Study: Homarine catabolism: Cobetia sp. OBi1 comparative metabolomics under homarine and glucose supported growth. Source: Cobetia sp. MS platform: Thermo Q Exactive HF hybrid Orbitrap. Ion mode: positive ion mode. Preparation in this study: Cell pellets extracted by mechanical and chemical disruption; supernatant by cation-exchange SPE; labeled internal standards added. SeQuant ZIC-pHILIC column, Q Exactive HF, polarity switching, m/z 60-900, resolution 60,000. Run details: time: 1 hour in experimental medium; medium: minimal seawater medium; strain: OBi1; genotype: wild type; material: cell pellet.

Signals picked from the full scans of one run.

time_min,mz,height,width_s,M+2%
13.39,158.118,8.2e3,53,-
13.39,116.127,8.2e3,27,-
13.41,60.067,9.5e3,20,-
13.41,356.041,8.3e3,6,-
13.43,339.015,1.7e4,16,-
13.43,356.077,1.2e4,11,-
13.45,315.059,6.8e4,14,-
13.45,260.077,5.4e4,11,-
13.45,553.200,5.3e4,8,-
13.45,140.011,4.3e4,18,-
13.45,355.081,3.5e4,11,-
13.45,343.049,3.0e4,18,-
13.45,537.134,2.9e4,9,-
13.45,559.117,2.8e4,11,-
13.45,168.066,2.2e4,11,-
13.45,377.063,1.3e4,13,-
13.45,99.045,1.3e4,21,-
13.45,284.023,1.2e4,17,-
13.45,302.994,1.1e4,8,-
13.45,131.054,1.1e4,32,-
13.45,306.095,1.0e4,15,-
13.45,615.110,8.8e3,5,-
13.45,335.157,8.8e3,4,-
13.45,170.101,8.7e3,12,-
13.45,80.949,8.6e3,14,-
13.46,214.071,4.0e4,9,-
13.46,575.183,3.9e4,8,-
13.46,340.100,2.1e4,15,-
13.46,597.165,1.8e4,9,-
13.46,575.985,1.4e4,18,-
13.46,259.093,1.3e4,5,-
13.46,581.098,1.2e4,11,-
13.46,171.077,1.1e4,20,-
13.46,270.149,1.0e4,64,-
13.46,136.971,1.0e4,91,-
13.48,619.145,8.3e3,5,-
13.50,337.042,1.6e4,16,-
13.51,336.071,1.7e4,21,-
13.51,362.081,1.5e4,15,-
13.51,571.000,1.4e4,21,-
